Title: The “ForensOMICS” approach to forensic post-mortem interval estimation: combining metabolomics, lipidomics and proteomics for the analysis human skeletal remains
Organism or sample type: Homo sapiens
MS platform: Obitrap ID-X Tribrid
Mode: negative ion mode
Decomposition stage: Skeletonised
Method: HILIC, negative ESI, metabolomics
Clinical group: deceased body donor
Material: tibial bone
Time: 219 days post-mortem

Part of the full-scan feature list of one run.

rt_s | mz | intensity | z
348 | 552.461 | 4.1e4 | -
348 | 714.841 | 2.8e4 | -
348 | 934.662 | 2.7e4 | 1
348 | 595.503 | 6.6e4 | 1
348 | 1045.550 | 2.8e4 | -
349 | 730.327 | 6.2e4 | -
349 | 978.565 | 3.6e4 | -
349 | 922.578 | 2.9e4 | -
350 | 479.445 | 6.7e4 | -
350 | 759.517 | 3.9e4 | 1
350 | 903.517 | 3.8e4 | -
350 | 658.513 | 4.8e4 | 1
350 | 694.490 | 3.8e4 | -
350 | 693.506 | 3.2e4 | -
351 | 412.121 | 7.6e4 | -
352 | 630.511 | 7.6e4 | 1
352 | 648.458 | 3.0e4 | -
353 | 572.485 | 4.2e4 | 1
353 | 1107.683 | 1.4e5 | 1
353 | 534.487 | 7.7e4 | 1
353 | 1117.711 | 6.7e4 | 1
353 | 801.534 | 6.4e4 | 1
353 | 872.698 | 5.5e4 | 1
353 | 1085.670 | 2.9e4 | -
354 | 1091.696 | 1.0e5 | 1
354 | 763.573 | 8.9e4 | -
354 | 560.502 | 5.6e4 | 1
354 | 712.489 | 4.0e4 | -
354 | 470.315 | 3.5e4 | -
355 | 587.461 | 4.3e4 | -
355 | 757.417 | 4.1e4 | 1
355 | 660.430 | 4.0e4 | 1
355 | 633.411 | 3.1e4 | -
355 | 570.471 | 1.2e5 | 1
355 | 560.442 | 7.8e4 | 1
355 | 466.300 | 6.9e4 | -
355 | 639.529 | 3.2e4 | 1
356 | 491.248 | 3.6e4 | -
356 | 684.450 | 3.5e4 | -
356 | 861.546 | 3.0e4 | -
357 | 1084.669 | 7.5e4 | -
357 | 692.484 | 3.5e4 | -
357 | 826.557 | 3.4e4 | 1
358 | 769.546 | 9.1e4 | 1
358 | 396.889 | 2.8e4 | -
359 | 758.539 | 7.4e4 | -
359 | 873.591 | 6.2e4 | -
359 | 822.594 | 5.9e4 | 1
359 | 1172.767 | 1.1e5 | 1
359 | 580.492 | 3.3e4 | 1
360 | 919.580 | 1.1e5 | 1
360 | 1136.791 | 6.5e4 | 1
360 | 779.587 | 5.9e4 | 1
360 | 682.490 | 5.1e4 | 1
360 | 837.535 | 4.7e4 | 1
360 | 894.566 | 4.4e4 | -
360 | 844.614 | 3.3e4 | 1
360 | 845.414 | 2.8e4 | -
360 | 934.661 | 7.6e4 | 1
360 | 1110.775 | 7.1e4 | -
360 | 646.514 | 6.6e4 | 1
360 | 583.434 | 6.1e4 | 1
360 | 1182.796 | 5.7e4 | 1
360 | 847.566 | 5.6e4 | -
360 | 623.305 | 5.0e4 | -
360 | 742.461 | 4.8e4 | -
360 | 697.408 | 4.5e4 | -
360 | 1156.780 | 4.3e4 | 1
360 | 874.595 | 3.4e4 | -
360 | 624.308 | 3.4e4 | -
360 | 806.496 | 3.3e4 | -
360 | 893.564 | 3.0e4 | -
360 | 672.466 | 2.7e4 | -
361 | 1146.751 | 1.0e5 | 1
361 | 665.545 | 6.0e4 | -
361 | 666.546 | 4.2e4 | -
361 | 823.530 | 1.4e5 | 1
361 | 572.442 | 1.4e5 | 1
361 | 599.461 | 7.5e4 | 1
361 | 721.500 | 6.6e4 | 1
361 | 556.878 | 2.8e4 | -
362 | 1155.682 | 6.5e4 | -
362 | 696.448 | 4.7e4 | 1
362 | 1165.711 | 4.4e4 | 1
362 | 1157.685 | 4.3e4 | 1
363 | 923.591 | 6.9e4 | 1
363 | 459.346 | 5.4e4 | 1
363 | 1111.777 | 4.7e4 | -
363 | 615.518 | 3.6e4 | 1
363 | 859.574 | 1.5e5 | 1
363 | 808.577 | 1.2e5 | 1
363 | 830.598 | 6.5e4 | -
363 | 671.463 | 5.8e4 | -
363 | 745.581 | 4.0e4 | -
363 | 605.524 | 3.1e4 | -
364 | 831.546 | 6.9e4 | 1
364 | 1156.686 | 5.1e4 | -
364 | 730.545 | 4.7e4 | 1
364 | 1140.699 | 3.9e4 | -
365 | 1129.667 | 9.7e4 | 1
365 | 712.482 | 3.6e4 | 1
365 | 794.596 | 2.8e4 | -
365 | 467.303 | 2.7e4 | -
365 | 602.498 | 7.2e4 | -
365 | 879.549 | 4.2e4 | 1
365 | 1117.698 | 3.8e4 | 1
365 | 833.555 | 3.2e4 | -
365 | 1068.662 | 3.0e4 | -
365 | 563.502 | 2.9e4 | -
366 | 598.502 | 1.2e5 | 1
366 | 755.542 | 8.3e4 | 1
366 | 1139.696 | 5.6e4 | -
367 | 766.576 | 9.5e4 | 1
367 | 799.718 | 9.1e4 | -
367 | 665.510 | 8.5e4 | 1
367 | 815.502 | 6.5e4 | 1
367 | 841.517 | 6.4e4 | 1
367 | 588.474 | 5.3e4 | -
367 | 913.804 | 4.9e4 | -
367 | 686.468 | 4.7e4 | 1
367 | 615.492 | 4.6e4 | 1
367 | 592.469 | 4.5e4 | -
367 | 922.606 | 3.9e4 | -
367 | 899.532 | 3.3e4 | -
367 | 883.489 | 3.3e4 | -
367 | 909.504 | 2.7e4 | -
367 | 1121.698 | 1.5e5 | 1
367 | 589.477 | 7.9e4 | 1
367 | 601.386 | 5.3e4 | 1
367 | 652.495 | 4.4e4 | 1
368 | 535.432 | 1.4e5 | 1
368 | 572.487 | 1.4e5 | 1
368 | 1131.728 | 7.3e4 | 1
368 | 562.458 | 6.7e4 | 1
368 | 671.407 | 4.7e4 | 1
368 | 991.241 | 3.6e4 | 1
368 | 1105.711 | 1.2e5 | -
368 | 657.495 | 7.7e4 | 1
368 | 603.419 | 6.2e4 | 1
368 | 800.721 | 5.2e4 | 1
368 | 831.613 | 4.6e4 | 1
368 | 914.806 | 4.4e4 | 1
368 | 634.466 | 3.7e4 | -
368 | 871.756 | 3.3e4 | -
369 | 745.482 | 3.9e4 | 1
370 | 1066.208 | 1.4e5 | 1
370 | 1065.207 | 1.1e5 | -
370 | 1019.216 | 9.3e4 | 1
370 | 990.241 | 3.8e4 | -
370 | 439.413 | 3.5e4 | -
370 | 1106.715 | 8.0e4 | -
370 | 851.553 | 3.8e4 | -
370 | 817.603 | 3.7e4 | 1
371 | 703.536 | 7.5e4 | 1
371 | 481.460 | 3.8e4 | 1
371 | 677.507 | 3.5e4 | -
372 | 631.539 | 6.0e4 | 1
372 | 621.510 | 3.8e4 | -
372 | 807.427 | 2.8e4 | -
372 | 735.516 | 2.8e4 | -
372 | 557.451 | 8.2e4 | 1
372 | 700.486 | 7.0e4 | 1
372 | 648.529 | 4.9e4 | -
372 | 552.461 | 3.3e4 | 1
373 | 530.432 | 1.1e5 | 1
373 | 654.438 | 4.6e4 | 1
373 | 675.477 | 4.3e4 | -
373 | 762.570 | 4.1e4 | -
374 | 641.512 | 4.9e4 | 1
374 | 745.517 | 4.8e4 | 1
374 | 582.471 | 4.4e4 | 1
374 | 575.429 | 4.3e4 | -
374 | 1053.655 | 5.4e4 | 1
375 | 586.503 | 1.2e5 | 1
375 | 767.541 | 7.7e4 | 1
375 | 576.474 | 7.8e4 | 1
375 | 524.466 | 2.8e4 | -
376 | 562.440 | 4.1e4 | -
376 | 638.459 | 3.6e4 | 1
377 | 587.461 | 8.2e4 | -
377 | 917.585 | 5.7e4 | -
377 | 602.498 | 5.2e4 | -
377 | 684.449 | 3.7e4 | 1
377 | 472.399 | 8.9e4 | 1
377 | 760.598 | 7.5e4 | 1
377 | 849.628 | 7.0e4 | 1
377 | 1169.698 | 5.8e4 | 1
377 | 905.531 | 4.5e4 | -
377 | 696.549 | 3.3e4 | 1
377 | 820.515 | 3.3e4 | 1
377 | 1171.798 | 3.2e4 | -
377 | 971.668 | 3.2e4 | 1
377 | 614.497 | 2.9e4 | -
378 | 899.610 | 6.9e4 | 1
378 | 1160.766 | 6.5e4 | -
378 | 1154.714 | 5.9e4 | 1
378 | 598.502 | 5.8e4 | -
378 | 706.500 | 4.4e4 | -
378 | 1053.778 | 3.7e4 | 1
378 | 1179.727 | 3.7e4 | 1
378 | 1124.789 | 3.5e4 | -
378 | 839.522 | 3.3e4 | -
378 | 847.573 | 8.1e4 | 1
378 | 1187.784 | 3.5e4 | -
378 | 674.510 | 3.3e4 | -
378 | 976.515 | 3.0e4 | 1
378 | 918.588 | 2.9e4 | -
378 | 1146.684 | 2.8e4 | -
379 | 759.595 | 1.5e5 | -
379 | 893.563 | 1.3e5 | 1
379 | 771.558 | 1.1e5 | -
379 | 908.528 | 6.3e4 | 1
379 | 726.548 | 5.8e4 | -
379 | 1170.795 | 2.8e4 | -
379 | 1143.683 | 1.1e5 | 1
379 | 1153.711 | 8.3e4 | -
379 | 789.545 | 7.7e4 | 1
379 | 462.370 | 3.7e4 | -
381 | 646.513 | 5.5e4 | 1
381 | 1127.552 | 3.5e4 | -
381 | 594.508 | 3.3e4 | -
381 | 733.580 | 3.2e4 | -
381 | 818.599 | 2.8e4 | -
381 | 770.562 | 1.2e5 | -
381 | 1145.684 | 6.1e4 | -
381 | 629.434 | 4.9e4 | -
381 | 682.489 | 3.8e4 | 1
382 | 775.591 | 1.0e5 | 1
382 | 1059.564 | 8.2e4 | 1
382 | 913.562 | 8.0e4 | 1
382 | 825.733 | 6.1e4 | 1
382 | 589.477 | 5.5e4 | 1
382 | 939.819 | 5.3e4 | 1
382 | 844.412 | 4.6e4 | -
382 | 1177.243 | 4.2e4 | 1
382 | 1102.247 | 3.2e4 | 1
382 | 522.341 | 2.8e4 | -
382 | 572.487 | 1.5e5 | 1
382 | 607.455 | 1.5e5 | 1
382 | 688.489 | 1.3e5 | 1
382 | 906.612 | 1.3e5 | 1
382 | 561.447 | 9.6e4 | -
382 | 648.493 | 6.6e4 | 1
382 | 678.510 | 4.6e4 | 1
382 | 945.595 | 4.1e4 | -
382 | 597.426 | 4.1e4 | -
382 | 940.580 | 3.0e4 | 1
382 | 586.458 | 2.9e4 | -
383 | 562.456 | 9.2e4 | 1
383 | 686.463 | 3.6e4 | -
384 | 708.551 | 8.7e4 | 1
384 | 596.487 | 4.0e4 | -
385 | 821.589 | 8.2e4 | -
385 | 606.471 | 7.5e4 | -
385 | 1150.805 | 3.7e4 | -
385 | 742.462 | 2.7e4 | -
385 | 831.618 | 1.5e5 | 1
385 | 576.474 | 1.4e5 | 1
385 | 674.474 | 1.3e5 | 1
385 | 805.664 | 1.3e5 | 1
385 | 700.485 | 1.1e5 | 1
385 | 603.493 | 9.4e4 | 1
385 | 1186.782 | 8.7e4 | 1
385 | 654.490 | 4.2e4 | 1
385 | 1135.712 | 3.9e4 | 1
385 | 1196.811 | 3.9e4 | 1
386 | 1109.698 | 1.2e5 | 1
386 | 743.616 | 8.3e4 | -
386 | 1051.734 | 6.9e4 | 1
386 | 657.555 | 6.9e4 | 1
386 | 766.576 | 5.1e4 | -
386 | 873.508 | 4.8e4 | 1
386 | 583.212 | 3.3e4 | -
386 | 674.545 | 2.9e4 | -
386 | 1125.795 | 2.8e4 | -
386 | 1179.727 | 2.7e4 | -
387 | 805.520 | 7.6e4 | 1
387 | 1119.726 | 5.8e4 | 1
387 | 1041.705 | 4.7e4 | 1
387 | 945.506 | 4.6e4 | -
387 | 889.493 | 3.0e4 | -
387 | 1151.809 | 2.9e4 | -
387 | 867.512 | 2.8e4 | -
387 | 951.523 | 1.5e5 | 1
387 | 799.526 | 7.2e4 | 1
387 | 877.519 | 5.7e4 | 1
387 | 1161.770 | 5.4e4 | 1
387 | 1013.493 | 3.3e4 | 1
387 | 1009.482 | 3.0e4 | 1
387 | 732.560 | 3.0e4 | -
388 | 737.534 | 1.0e5 | 1
388 | 1019.510 | 8.6e4 | 1
388 | 761.530 | 8.3e4 | -
388 | 687.538 | 7.8e4 | 1
388 | 1087.497 | 5.5e4 | -
388 | 578.365 | 5.3e4 | 1
388 | 1170.795 | 3.7e4 | -
388 | 744.620 | 3.7e4 | -
388 | 941.495 | 3.5e4 | -
388 | 456.250 | 3.4e4 | -
388 | 639.427 | 1.6e5 | 1
388 | 589.445 | 1.2e5 | 1
388 | 765.573 | 8.0e4 | -
388 | 680.556 | 7.6e4 | 1
388 | 607.492 | 4.8e4 | -
388 | 1155.485 | 4.0e4 | -
388 | 714.505 | 3.8e4 | -
388 | 794.552 | 2.9e4 | -
389 | 1081.479 | 3.1e4 | -
389 | 847.557 | 5.0e4 | 1
389 | 601.521 | 3.4e4 | -
390 | 927.643 | 2.9e4 | -
390 | 863.644 | 1.4e5 | 1
390 | 481.461 | 7.0e4 | 1
390 | 853.538 | 6.3e4 | 1
390 | 664.477 | 4.2e4 | 1
390 | 985.683 | 4.1e4 | 1
390 | 826.291 | 3.4e4 | -
390 | 813.024 | 3.4e4 | -
390 | 839.616 | 3.2e4 | -
390 | 886.600 | 3.1e4 | -
391 | 931.601 | 7.0e4 | 1
391 | 776.542 | 5.5e4 | 1
391 | 833.605 | 3.5e4 | -
392 | 1067.794 | 8.8e4 | 1
392 | 913.625 | 7.5e4 | 1
392 | 919.542 | 3.7e4 | -
392 | 907.579 | 1.6e5 | -
392 | 937.605 | 1.4e5 | 1
392 | 862.592 | 6.3e4 | -
392 | 849.546 | 5.0e4 | 1
392 | 955.594 | 4.3e4 | -
393 | 760.555 | 1.3e5 | 1
393 | 837.546 | 9.9e4 | 1
393 | 885.595 | 4.3e4 | -
393 | 645.528 | 3.2e4 | -
393 | 802.557 | 1.3e5 | 1
393 | 773.531 | 4.2e4 | -
393 | 750.527 | 3.4e4 | -
394 | 908.582 | 1.1e5 | 1
395 | 861.589 | 1.4e5 | -
395 | 774.580 | 5.5e4 | -
395 | 841.565 | 3.1e4 | 1
396 | 662.473 | 9.7e4 | 1
396 | 641.512 | 6.9e4 | 1
396 | 662.510 | 1.3e5 | 1
396 | 949.605 | 5.4e4 | 1
396 | 588.473 | 3.5e4 | 1
396 | 630.529 | 3.0e4 | -
396 | 623.450 | 3.0e4 | -
396 | 875.716 | 2.8e4 | -
397 | 659.511 | 1.4e5 | 1
397 | 661.467 | 9.1e4 | -
397 | 773.576 | 8.8e4 | -
397 | 777.574 | 8.4e4 | 1
397 | 700.594 | 2.8e4 | -
397 | 634.344 | 2.7e4 | -
397 | 377.299 | 3.0e4 | -
398 | 516.836 | 3.0e4 | -
399 | 835.606 | 1.4e5 | -
399 | 612.518 | 9.7e4 | 1
399 | 959.609 | 6.9e4 | 1
399 | 726.496 | 3.0e4 | -
400 | 517.297 | 8.7e4 | -
400 | 578.365 | 8.0e4 | 1
400 | 781.558 | 6.3e4 | 1
400 | 602.489 | 4.9e4 | -
400 | 629.508 | 4.2e4 | -
400 | 669.543 | 4.0e4 | 1
400 | 776.586 | 3.0e4 | -
400 | 862.624 | 2.8e4 | -
400 | 874.713 | 4.5e4 | -
401 | 756.476 | 1.4e5 | 1
401 | 824.463 | 7.6e4 | 1
401 | 545.491 | 4.8e4 | -
401 | 486.414 | 3.0e4 | -
402 | 786.571 | 1.3e5 | 1
402 | 367.356 | 3.5e4 | -
402 | 774.522 | 2.9e4 | -
403 | 481.461 | 1.3e5 | 1
403 | 820.512 | 6.6e4 | 1
403 | 892.451 | 3.2e4 | 1
404 | 723.525 | 4.8e4 | -
404 | 702.504 | 4.8e4 | 1
404 | 494.464 | 3.7e4 | -
404 | 802.557 | 1.4e5 | 1
404 | 919.596 | 2.9e4 | -
405 | 679.560 | 1.2e5 | 1
405 | 741.601 | 5.2e4 | 1
405 | 773.539 | 1.5e5 | 1
405 | 622.464 | 1.1e5 | 1
405 | 782.492 | 9.8e4 | 1
405 | 598.502 | 6.1e4 | 1
405 | 695.501 | 5.9e4 | -
405 | 710.464 | 5.8e4 | 1
405 | 699.590 | 5.7e4 | -
405 | 664.474 | 5.2e4 | -
405 | 850.478 | 3.9e4 | 1
405 | 589.479 | 3.6e4 | -
405 | 615.492 | 2.9e4 | -
